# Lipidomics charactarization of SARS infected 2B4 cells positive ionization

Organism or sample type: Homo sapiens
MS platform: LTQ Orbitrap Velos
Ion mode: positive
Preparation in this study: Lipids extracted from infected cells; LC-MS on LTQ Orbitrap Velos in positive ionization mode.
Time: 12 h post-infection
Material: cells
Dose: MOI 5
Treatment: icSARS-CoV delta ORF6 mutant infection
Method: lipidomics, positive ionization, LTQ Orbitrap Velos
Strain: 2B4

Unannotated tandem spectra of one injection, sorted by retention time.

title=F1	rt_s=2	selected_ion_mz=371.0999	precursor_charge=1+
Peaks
91.057 (158)  267.001 (52)
268.978 (80)  285.009 (999)
299.061 (59)  355.069 (404)

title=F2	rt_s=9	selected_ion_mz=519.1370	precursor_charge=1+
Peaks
281.082 (122)  403.059 (68)
404.934 (220)  421.026 (62)
424.945 (115)  427.045 (101)
437.051 (68)  442.307 (59)
443.003 (138)  447.066 (127)
457.193 (65)  458.293 (95)
458.973 (239)  460.017 (83)
460.917 (112)  461.994 (64)
472.939 (99)  474.141 (69)
475.076 (239)  476.215 (91)
477.815 (999)  478.765 (59)
482.499 (79)  483.259 (102)
484.141 (104)  491.084 (77)
495.790 (263)  500.563 (477)
501.263 (521)  502.090 (248)
503.059 (340)  506.614 (76)
507.433 (413)  509.511 (130)
510.443 (161)  512.798 (85)

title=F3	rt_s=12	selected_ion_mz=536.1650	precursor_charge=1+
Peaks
149.045 (414)  167.055 (143)
221.084 (103)  223.063 (94)
239.095 (54)  281.051 (617)
299.061 (999)  341.017 (73)
344.976 (238)  359.028 (146)
415.036 (353)

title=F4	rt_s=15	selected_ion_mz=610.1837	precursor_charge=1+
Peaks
91.057 (43)  149.045 (144)
167.055 (50)  221.084 (246)
239.095 (132)  281.051 (113)
285.009 (362)  299.061 (187)
344.976 (62)  355.070 (999)
400.984 (88)  415.036 (78)
418.995 (80)

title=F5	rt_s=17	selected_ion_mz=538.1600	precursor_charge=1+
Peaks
91.057 (57)  149.045 (701)
150.043 (79)  151.041 (194)
167.055 (229)  169.051 (44)
184.073 (131)  221.083 (108)
223.065 (87)  225.057 (44)
239.094 (77)  281.050 (527)
282.051 (239)  283.048 (554)
299.061 (878)  300.062 (383)
301.058 (999)  341.020 (40)
343.017 (90)  344.977 (143)
345.977 (101)  346.973 (269)
357.066 (47)  359.028 (62)
360.028 (49)  361.025 (209)
415.036 (99)  416.035 (118)
417.034 (497)  460.952 (62)
521.916 (123)  522.916 (98)

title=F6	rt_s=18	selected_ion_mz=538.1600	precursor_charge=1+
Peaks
281.005 (86)  281.997 (67)
283.004 (111)  505.099 (343)
519.220 (49)  520.158 (126)
521.104 (999)

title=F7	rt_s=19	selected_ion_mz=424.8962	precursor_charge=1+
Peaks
155.156 (50)  158.893 (102)
267.132 (43)  309.116 (70)
313.226 (54)  327.199 (56)
329.231 (43)  337.373 (51)
338.133 (53)  344.195 (41)
351.303 (81)  361.264 (57)
363.319 (77)  364.364 (91)
365.228 (140)  369.302 (98)
379.204 (69)  381.110 (169)
382.180 (63)  383.112 (84)
384.081 (108)  388.244 (58)
389.339 (171)  395.096 (50)
396.226 (43)  406.228 (619)
407.152 (999)  408.166 (194)
409.357 (49)  413.136 (41)
415.803 (88)  416.491 (52)

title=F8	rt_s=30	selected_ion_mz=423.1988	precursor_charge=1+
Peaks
361.303 (40)  363.190 (76)
365.111 (52)  377.247 (54)
379.185 (79)  387.204 (150)
395.221 (46)  404.292 (117)
405.218 (999)  406.169 (213)
414.050 (94)  414.778 (410)

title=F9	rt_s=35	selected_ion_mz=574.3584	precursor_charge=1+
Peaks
227.120 (52)  367.249 (42)
369.232 (93)  385.246 (149)
399.302 (154)  411.332 (87)
414.351 (48)  425.454 (67)
441.100 (41)  512.292 (45)
514.389 (74)  520.397 (41)
521.348 (93)  530.307 (146)
538.340 (130)  539.368 (856)
551.446 (41)  556.328 (999)
557.321 (803)  561.196 (81)
562.956 (51)  565.303 (372)
565.930 (171)

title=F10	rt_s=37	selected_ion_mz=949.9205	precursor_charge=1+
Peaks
408.704 (89)  495.581 (55)
601.443 (51)  653.472 (59)
707.657 (52)  713.667 (72)
802.723 (160)  805.509 (144)
836.533 (79)  845.686 (86)
847.392 (61)  869.539 (188)
888.008 (88)  889.552 (88)
893.532 (73)  896.556 (51)
901.690 (51)  905.563 (335)
906.331 (117)  907.125 (67)
909.417 (98)  913.708 (190)
914.586 (156)  915.321 (60)
917.472 (55)  919.033 (104)
920.403 (85)  921.687 (57)
923.319 (165)  927.640 (80)
929.741 (238)  931.571 (999)
932.584 (441)  934.927 (209)
940.903 (264)  945.845 (59)

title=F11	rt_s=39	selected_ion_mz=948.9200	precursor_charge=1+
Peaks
510.377 (86)  564.928 (166)
591.856 (79)  638.908 (83)
672.540 (89)  734.355 (100)
750.510 (122)  756.434 (150)
762.323 (111)  796.318 (283)
797.178 (102)  815.309 (133)
830.245 (190)  835.489 (99)
839.707 (84)  861.236 (80)
887.726 (105)  890.525 (85)
901.540 (80)  902.757 (111)
903.466 (194)  904.854 (95)
905.775 (121)  912.695 (144)
913.700 (139)  918.689 (193)
919.790 (456)  922.526 (101)
930.646 (812)  931.541 (999)
935.827 (766)  937.591 (160)
938.701 (258)  939.872 (216)
940.556 (189)  946.205 (146)

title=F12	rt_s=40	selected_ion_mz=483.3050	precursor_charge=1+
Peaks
171.074 (49)  199.151 (43)
213.039 (61)  227.065 (134)
313.240 (47)  415.178 (999)
422.131 (43)  423.200 (64)
439.236 (72)  447.249 (76)
455.375 (42)  465.229 (772)
466.202 (317)  474.075 (105)
474.914 (85)
